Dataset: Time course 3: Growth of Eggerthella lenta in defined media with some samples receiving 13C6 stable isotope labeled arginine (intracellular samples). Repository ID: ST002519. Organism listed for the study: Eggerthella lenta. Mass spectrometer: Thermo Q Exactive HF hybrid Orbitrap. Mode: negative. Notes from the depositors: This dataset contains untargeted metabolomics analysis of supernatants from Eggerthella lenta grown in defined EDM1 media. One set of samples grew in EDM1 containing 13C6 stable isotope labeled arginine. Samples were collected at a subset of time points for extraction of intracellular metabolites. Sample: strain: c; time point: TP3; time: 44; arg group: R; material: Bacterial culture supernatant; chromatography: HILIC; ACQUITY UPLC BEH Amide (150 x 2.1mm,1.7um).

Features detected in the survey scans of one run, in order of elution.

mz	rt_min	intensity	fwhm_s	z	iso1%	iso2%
242.8878	1.04	7.3e4	2	-	-	-
174.9562	1.04	6.2e4	4	-	-	-
286.0515	1.04	5.8e4	2	-	-	-
202.9291	1.04	5.6e4	4	-	-	-
114.0562	1.04	5.6e4	4	-	-	-
365.8493	1.04	5.4e4	2	-	-	-
100.9534	1.04	5.3e4	3	-	-	-
196.9220	1.04	5.1e4	3	-	-	-
152.0353	1.04	5.1e4	3	-	-	-
186.9339	1.04	5.1e4	5	-	-	-
172.9580	1.04	4.9e4	3	-	-	-
150.9164	1.04	4.8e4	3	-	-	-
180.9192	1.04	4.0e4	3	-	-	-
335.8619	1.04	3.9e4	2	-	-	-
87.9254	1.04	3.6e4	3	-	-	-
360.8813	1.04	3.6e4	6	-	-	-
157.9313	1.04	3.5e4	4	-	-	-
173.1044	1.04	3.4e4	4	-	-	-
323.8727	1.04	3.3e4	3	-	-	-
274.8593	1.04	3.2e4	2	-	-	-
320.8643	1.04	3.2e4	3	-	-	-
218.9637	1.04	2.9e4	3	-	-	-
297.2437	1.04	2.9e4	3	-	-	-
246.8642	1.04	2.9e4	3	-	-	-
368.8580	1.04	2.6e4	3	-	-	-
351.8681	1.04	2.5e4	13	-	-	-
250.9206	1.04	2.0e4	3	-	-	-
379.8655	1.04	1.8e4	3	-	-	-
205.9234	1.04	1.7e4	3	-	-	-
168.9895	1.05	1.1e5	3	-	-	-
366.8580	1.05	7.1e4	4	-	-	-
230.9669	1.05	7.0e4	4	-	-	-
307.8559	1.05	6.6e4	8	-	-	-
123.9021	1.05	5.2e4	4	-	-	-
199.1341	1.05	4.5e4	3	-	-	-
249.9220	1.05	4.4e4	4	-	-	-
204.9322	1.05	3.8e4	4	-	-	-
353.8493	1.05	3.6e4	4	-	-	-
141.0015	1.05	3.1e4	15	-	-	-
183.0049	1.05	2.4e4	3	-	-	-
480.1135	1.05	2.4e4	3	-	-	-
333.9991	1.05	2.1e4	3	-	-	-
110.9339	1.05	2.1e4	5	-	-	-
135.9711	1.05	1.7e4	3	-	-	-
271.2281	1.06	1.6e5	3	1	13	-
127.0401	1.06	1.1e5	3	-	-	-
197.8900	1.06	7.2e4	3	-	-	-
313.2388	1.06	4.4e4	4	-	-	-
84.9908	1.06	3.7e4	3	-	-	-
258.0809	1.06	3.4e4	4	-	-	-
138.8602	1.06	3.3e4	3	-	-	-
241.1085	1.06	2.8e4	4	-	-	-
199.8872	1.06	2.7e4	3	-	-	-
246.9275	1.06	2.0e4	3	-	-	-
100.0041	1.06	1.6e4	3	-	-	-
372.1668	1.07	1.2e5	3	1	26	-
109.0296	1.07	1.2e5	6	-	-	-
239.9037	1.07	9.8e4	5	-	-	-
185.0821	1.07	7.7e4	2	-	-	-
217.8657	1.07	5.8e4	4	-	-	-
98.9492	1.07	4.9e4	4	-	-	-
241.1449	1.07	4.7e4	4	-	-	-
146.9417	1.07	4.4e4	14	-	-	-
265.8510	1.07	4.2e4	6	-	-	-
285.9090	1.07	4.1e4	4	-	-	-
213.8837	1.07	3.5e4	3	-	-	-
103.0402	1.07	3.3e4	3	-	-	-
219.8457	1.07	3.3e4	3	-	-	-
267.8483	1.07	3.2e4	3	-	-	-
207.8370	1.07	2.9e4	4	-	-	-
170.8841	1.07	2.8e4	3	-	-	-
61.9978	1.07	2.8e4	4	-	-	-
231.9999	1.07	2.7e4	3	-	-	-
165.0227	1.07	2.7e4	3	-	-	-
186.8978	1.07	2.6e4	3	-	-	-
194.8557	1.07	2.5e4	3	-	-	-
146.9729	1.07	2.4e4	6	-	-	-
233.1549	1.07	2.4e4	4	-	-	-
339.8386	1.07	2.3e4	3	-	-	-
255.1606	1.07	2.2e4	3	-	-	-
185.8659	1.07	2.2e4	3	-	-	-
155.0463	1.07	2.1e4	4	-	-	-
223.8726	1.07	2.1e4	3	-	-	-
185.0934	1.07	2.0e4	3	-	-	-
182.9888	1.07	1.9e4	3	-	-	-
257.2126	1.07	1.9e4	3	-	-	-
221.8425	1.07	1.8e4	3	-	-	-
103.9493	1.07	1.7e4	3	-	-	-
195.9060	1.09	8.3e4	4	-	-	-
212.8852	1.09	6.4e4	3	-	-	-
191.8553	1.09	4.7e4	3	-	-	-
282.8414	1.09	3.4e4	3	-	-	-
122.8941	1.09	3.1e4	3	-	-	-
261.8921	1.09	2.9e4	9	-	-	-
196.8533	1.09	2.4e4	3	-	-	-
210.0774	1.09	1.7e4	3	-	-	-
213.9171	1.09	1.4e4	4	-	-	-
407.1693	1.10	8.8e4	3	-	-	-
453.2588	1.11	1.3e5	2	-	-	-
121.9131	1.11	1.3e5	2	-	-	-
426.9683	1.11	1.1e5	4	-	-	-
96.9697	1.11	1.1e5	5	-	-	-
452.0820	1.11	9.9e4	3	-	-	-
159.8695	1.11	9.6e4	2	-	-	-
423.1640	1.11	7.2e4	5	-	-	-
212.8642	1.11	5.9e4	5	-	-	-
108.9357	1.11	5.3e4	15	-	-	-
365.0731	1.11	3.5e4	4	-	-	-
285.2072	1.11	3.1e4	4	-	-	-
104.9290	1.11	3.0e4	7	-	-	-
133.0668	1.11	2.3e4	15	-	-	-
98.0248	1.12	1.7e5	9	-	-	-
361.8723	1.12	1.7e5	2	-	-	-
156.0125	1.12	1.6e5	10	-	-	-
102.0197	1.12	1.5e5	6	-	-	-
411.0787	1.12	1.5e5	3	-	-	-
126.9051	1.12	1.5e5	2	-	-	-
210.0595	1.12	1.4e5	8	-	-	-
192.0667	1.12	1.3e5	6	-	-	-
66.2886	1.12	1.3e5	2	-	-	-
186.9038	1.12	1.3e5	2	-	-	-
237.8864	1.12	1.3e5	8	-	-	-
112.6480	1.12	1.2e5	2	-	-	-
403.8837	1.12	1.1e5	2	-	-	-
281.1427	1.12	1.1e5	2	-	-	-
261.8646	1.12	1.0e5	2	-	-	-
353.8401	1.12	1.0e5	2	-	-	-
145.9308	1.12	1.0e5	2	-	-	-
303.9135	1.12	9.5e4	2	-	-	-
96.9602	1.12	8.6e4	6	-	-	-
293.8849	1.12	8.6e4	2	-	-	-
220.8142	1.12	8.5e4	2	-	-	-
353.2008	1.12	8.2e4	2	-	-	-
333.1359	1.12	8.1e4	2	-	-	-
279.1272	1.12	7.9e4	2	-	-	-
102.9336	1.12	7.8e4	6	-	-	-
207.9312	1.12	7.0e4	2	-	-	-
228.1605	1.12	6.3e4	3	-	-	-
377.0344	1.12	5.9e4	4	-	-	-
129.0193	1.12	5.7e4	6	-	-	-
213.9639	1.12	4.8e4	2	-	-	-
88.0040	1.12	4.1e4	6	-	-	-
119.0542	1.12	3.6e4	9	-	-	-
255.9295	1.12	3.5e4	5	-	-	-
131.0349	1.12	3.3e4	9	-	-	-
118.0299	1.12	3.2e4	14	-	-	-
150.9345	1.12	3.2e4	12	-	-	-
78.9860	1.12	3.1e4	4	-	-	-
178.0509	1.12	3.1e4	5	-	-	-
210.8675	1.13	1.5e5	4	-	-	-
351.8438	1.13	1.4e5	2	-	-	-
326.9034	1.13	1.3e5	5	-	-	-
212.9110	1.13	1.3e5	5	-	-	-
283.8559	1.13	1.0e5	2	-	-	-
293.0045	1.13	9.4e4	2	-	-	-
392.8957	1.13	8.6e4	4	-	-	-
356.8451	1.13	7.2e4	3	-	-	-
148.9390	1.13	6.7e4	11	-	-	-
225.0172	1.13	6.7e4	3	-	-	-
75.0088	1.13	6.4e4	6	-	-	-
119.0349	1.13	4.7e4	6	-	-	-
212.0163	1.13	4.3e4	6	-	-	-
343.8678	1.13	4.3e4	3	-	-	-
141.0306	1.13	4.3e4	10	-	-	-
413.8519	1.13	4.0e4	4	-	-	-
114.0196	1.13	3.8e4	9	-	-	-
96.0092	1.13	3.6e4	10	-	-	-
80.9749	1.13	3.1e4	7	-	-	-
110.0247	1.13	2.5e4	10	-	-	-
275.8242	1.14	7.9e4	4	-	-	-
187.0975	1.14	3.8e4	7	-	-	-
184.0074	1.14	3.7e4	8	-	-	-
401.1230	1.14	3.0e4	4	-	-	-
165.0557	1.14	2.5e4	6	-	-	-
191.0005	1.14	2.0e4	14	-	-	-
255.8224	1.15	1.3e5	5	-	-	-
197.8080	1.15	1.0e5	5	-	-	-
195.8110	1.15	8.0e4	4	-	-	-
99.0088	1.15	5.9e4	7	-	-	-
231.8849	1.15	5.9e4	4	-	-	-
260.9164	1.15	5.0e4	6	-	-	-
224.8271	1.15	4.6e4	8	-	-	-
222.8300	1.15	3.9e4	8	-	-	-
259.8163	1.15	3.6e4	7	-	-	-
257.8194	1.16	1.3e5	5	-	-	-
277.1446	1.16	9.1e4	3	-	-	-
277.9065	1.16	3.8e4	4	-	-	-
159.0857	1.16	3.1e4	4	-	-	-
279.9023	1.16	2.9e4	3	-	-	-
146.0460	1.16	2.7e4	8	-	-	-
131.0543	1.16	2.4e4	5	-	-	-
257.8569	1.16	2.3e4	10	-	-	-
221.8425	1.16	2.0e4	9	-	-	-
290.9008	1.17	1.5e5	4	-	-	-
238.8583	1.17	1.4e5	5	-	-	-
318.8715	1.17	1.2e5	4	-	-	-
335.8357	1.17	1.1e5	5	-	-	-
240.8553	1.17	9.9e4	5	-	-	-
212.8816	1.17	9.2e4	4	-	-	-
347.8893	1.17	8.5e4	4	-	-	-
263.8821	1.17	7.1e4	5	-	-	-
341.8981	1.17	6.6e4	3	-	-	-
214.1452	1.17	6.4e4	3	-	-	-
342.8964	1.17	5.9e4	4	-	-	-
91.0199	1.17	5.5e4	9	-	-	-
186.0021	1.17	5.4e4	6	-	-	-
123.0088	1.17	5.4e4	13	-	-	-
212.1330	1.17	4.8e4	4	-	-	-
180.9731	1.17	4.4e4	5	-	-	-
228.0701	1.17	4.4e4	14	-	-	-
360.8573	1.17	3.9e4	4	-	-	-
227.0405	1.17	3.1e4	4	-	-	-
246.9034	1.17	3.1e4	3	-	-	-
298.8894	1.17	2.6e4	3	-	-	-
110.9759	1.17	2.6e4	11	-	-	-
172.9579	1.17	2.5e4	7	-	-	-
151.0400	1.17	2.2e4	10	-	-	-
233.1548	1.17	2.1e4	9	-	-	-
145.0700	1.17	1.8e4	4	-	-	-
275.9061	1.19	1.6e5	6	-	-	-
197.9632	1.19	1.5e5	4	-	-	-
156.0667	1.19	7.2e4	60	-	-	-
291.8991	1.19	6.9e4	4	-	-	-
187.9290	1.19	5.8e4	14	-	-	-
174.9561	1.19	5.8e4	9	-	-	-
104.0354	1.19	5.7e4	14	-	-	-
190.9779	1.19	5.6e4	10	-	-	-
202.9980	1.19	4.6e4	6	-	-	-
146.9708	1.19	4.6e4	10	-	-	-
334.8638	1.19	4.1e4	8	-	-	-
137.0356	1.19	3.9e4	12	-	-	-
417.8549	1.19	3.8e4	3	-	-	-
163.9136	1.19	3.4e4	7	-	-	-
143.9390	1.19	3.2e4	10	-	-	-
137.0244	1.19	2.9e4	6	-	-	-
73.2247	1.19	2.7e4	3	-	-	-
282.8411	1.19	2.7e4	9	-	-	-
235.9086	1.19	2.6e4	6	-	-	-
391.8715	1.19	2.1e4	5	-	-	-
165.9292	1.19	1.8e4	5	-	-	-
141.8680	1.20	7.2e4	8	-	-	-
183.8980	1.20	4.9e4	10	-	-	-
224.8035	1.20	3.6e4	7	-	-	-
244.8971	1.20	2.5e4	6	-	-	-
136.8946	1.20	2.0e4	6	-	-	-
247.8924	1.21	4.1e4	8	-	-	-
265.8511	1.21	1.8e4	5	-	-	-
163.9288	1.22	1.6e5	7	-	-	-
170.8842	1.22	8.6e4	7	-	-	-
191.8552	1.22	8.0e4	7	-	-	-
226.9092	1.22	7.2e4	5	-	-	-
209.9190	1.22	7.1e4	7	-	-	-
190.8812	1.22	5.5e4	7	-	-	-
212.0198	1.22	5.0e4	15	-	-	-
213.9167	1.22	4.1e4	5	-	-	-
192.9329	1.22	3.4e4	11	-	-	-
258.0808	1.22	3.2e4	10	-	-	-
226.8015	1.22	3.1e4	6	-	-	-
182.9194	1.22	2.8e4	5	-	-	-
129.9758	1.22	2.7e4	5	-	-	-
149.9132	1.22	2.7e4	5	-	-	-
95.0251	1.22	2.7e4	9	-	-	-
214.0807	1.22	2.7e4	9	-	-	-
355.8504	1.22	2.2e4	4	-	-	-
320.8646	1.22	2.2e4	4	-	-	-
379.8657	1.22	2.0e4	4	-	-	-
222.9134	1.22	1.6e4	3	-	-	-
267.8483	1.22	1.3e4	3	-	-	-
165.0191	1.22	1.3e4	3	-	-	-
349.8675	1.23	1.2e5	7	1	17	-
240.9023	1.23	1.1e5	6	-	-	-
313.2386	1.23	7.3e4	2	-	-	-
321.8722	1.23	5.3e4	5	-	-	-
185.8658	1.23	5.3e4	7	-	-	-
143.8651	1.23	5.0e4	8	-	-	-
196.0252	1.23	4.6e4	3	-	-	-
146.9059	1.23	4.5e4	7	-	-	-
123.9020	1.23	4.2e4	6	-	-	-
182.8966	1.23	3.3e4	6	-	-	-
98.9069	1.23	3.1e4	6	-	-	-
199.8869	1.23	3.0e4	6	-	-	-
211.9146	1.23	2.8e4	6	-	-	-
264.9475	1.23	2.8e4	5	-	-	-
60.4752	1.23	2.7e4	5	-	-	-
124.8912	1.23	2.6e4	7	-	-	-
60.4761	1.23	2.4e4	5	-	-	-
370.8394	1.23	2.4e4	3	-	-	-
185.9476	1.23	2.4e4	10	-	-	-
315.8336	1.23	2.1e4	4	-	-	-
326.8305	1.23	2.0e4	3	-	-	-
347.8721	1.23	1.9e4	3	-	-	-
384.8468	1.23	1.8e4	3	-	-	-
127.0401	1.23	1.2e4	3	-	-	-
122.8941	1.24	7.5e4	7	-	-	-
386.8415	1.24	6.6e4	5	-	-	-
136.9098	1.24	6.2e4	7	-	-	-
186.8976	1.24	5.6e4	6	-	-	-
227.1291	1.24	4.2e4	3	-	-	-
199.0976	1.24	4.2e4	5	-	-	-
146.9723	1.24	4.1e4	6	-	-	-
353.8492	1.24	3.7e4	5	-	-	-
63.9926	1.24	2.9e4	5	-	-	-
194.9055	1.24	2.9e4	5	-	-	-
231.9977	1.24	2.9e4	9	-	-	-
166.8918	1.24	2.3e4	3	-	-	-
335.8624	1.24	2.3e4	8	-	-	-
204.9320	1.24	2.3e4	5	-	-	-
403.8316	1.24	2.3e4	5	-	-	-
169.0871	1.24	2.1e4	3	-	-	-
341.8363	1.24	2.0e4	4	-	-	-
188.8948	1.24	1.9e4	5	-	-	-
206.9219	1.24	1.8e4	6	-	-	-
202.9291	1.24	1.8e4	5	-	-	-
383.8475	1.24	1.8e4	5	-	-	-
321.2108	1.24	1.7e4	7	-	-	-
276.0177	1.24	1.6e4	3	-	-	-
117.9286	1.25	1.2e5	8	-	-	-
180.8997	1.25	1.2e5	7	-	-	-
197.8899	1.25	1.2e5	5	-	-	-
85.9997	1.25	1.0e5	9	-	-	-
165.0225	1.25	7.4e4	7	-	-	-
162.8391	1.25	6.2e4	9	-	-	-
114.9341	1.25	6.1e4	7	-	-	-
366.8573	1.25	6.1e4	7	-	-	-
233.9360	1.25	5.2e4	8	-	-	-
191.9284	1.25	4.9e4	8	-	-	-
128.9596	1.25	4.7e4	64	-	-	-
173.1044	1.25	4.6e4	19	-	-	-
203.9368	1.25	4.3e4	6	-	-	-
143.0713	1.25	4.3e4	3	-	-	-
91.0204	1.25	4.0e4	9	-	-	-
180.9191	1.25	3.5e4	4	-	-	-
221.9030	1.25	3.3e4	14	-	-	-
339.8387	1.25	3.3e4	8	-	-	-
185.8958	1.25	3.3e4	22	-	-	-
118.9269	1.25	3.3e4	4	-	-	-
213.8835	1.25	3.2e4	7	-	-	-
161.8847	1.25	3.1e4	5	-	-	-
212.0634	1.25	3.0e4	5	-	-	-
153.9000	1.25	2.8e4	5	-	-	-
138.9069	1.25	2.7e4	6	-	-	-
231.8684	1.25	2.6e4	11	-	-	-
388.8418	1.25	2.5e4	5	-	-	-
186.9057	1.25	2.5e4	3	-	-	-
99.0453	1.25	2.3e4	5	-	-	-
94.9807	1.25	2.0e4	5	-	-	-
252.9165	1.25	1.9e4	6	-	-	-
190.8886	1.25	1.9e4	6	-	-	-
155.0463	1.25	1.8e4	5	-	-	-
364.8743	1.25	1.8e4	6	-	-	-
193.9108	1.25	1.7e4	4	-	-	-
119.0169	1.25	1.6e4	4	-	-	-
143.9520	1.25	1.5e4	5	-	-	-
141.9856	1.25	1.5e4	3	-	-	-
188.8878	1.25	1.4e4	3	-	-	-
356.8294	1.25	1.4e4	3	-	-	-
185.0820	1.26	1.7e5	3	-	-	-
187.1340	1.26	8.4e4	4	-	-	-
257.1760	1.26	6.7e4	3	-	-	-
159.8868	1.26	6.3e4	6	-	-	-
211.0977	1.26	4.9e4	3	-	-	-
171.1027	1.26	4.5e4	4	-	-	-
197.0819	1.26	4.4e4	3	-	-	-
228.9047	1.26	3.0e4	6	-	-	-
201.1498	1.26	2.6e4	4	-	-	-
190.9742	1.26	2.5e4	5	-	-	-
155.0714	1.26	2.0e4	3	-	-	-
189.9405	1.26	1.4e4	5	-	-	-
124.9550	1.26	1.3e4	5	-	-	-
291.1604	1.26	1.1e4	3	-	-	-
165.0750	1.27	1.5e4	6	-	-	-
241.9138	1.29	1.3e5	7	-	-	-
159.1027	1.29	9.4e4	5	-	-	-
213.9640	1.29	4.1e4	5	-	-	-
377.0340	1.29	2.5e4	4	-	-	-
237.9032	1.29	2.4e4	6	-	-	-
345.8939	1.30	1.4e5	6	-	-	-
145.0870	1.30	1.1e5	3	-	-	-
297.1530	1.30	7.5e4	5	-	-	-
347.8893	1.30	5.6e4	6	-	-	-
297.9248	1.30	5.2e4	9	-	-	-
159.0857	1.30	3.1e4	5	-	-	-
303.9138	1.30	2.8e4	9	-	-	-
101.9810	1.30	2.2e4	2	-	-	-
231.8849	1.31	3.8e4	5	-	-	-
234.7616	1.31	2.4e4	10	-	-	-
212.9109	1.33	1.3e5	5	-	-	-
419.8558	1.33	2.5e4	5	-	-	-
118.4237	1.33	1.7e4	5	-	-	-
401.8855	1.34	1.6e5	3	-	-	-
288.9005	1.34	1.6e5	6	-	-	-
215.1288	1.34	1.4e5	4	-	-	-
398.8868	1.34	1.2e5	3	-	-	-
264.9345	1.34	1.1e5	4	-	-	-
154.9738	1.34	7.9e4	4	-	-	-
115.0401	1.34	6.7e4	17	-	-	-
341.8984	1.34	5.9e4	6	-	-	-
417.8549	1.34	5.9e4	6	-	-	-
180.9731	1.34	5.6e4	9	-	-	-
439.8887	1.34	4.9e4	3	-	-	-
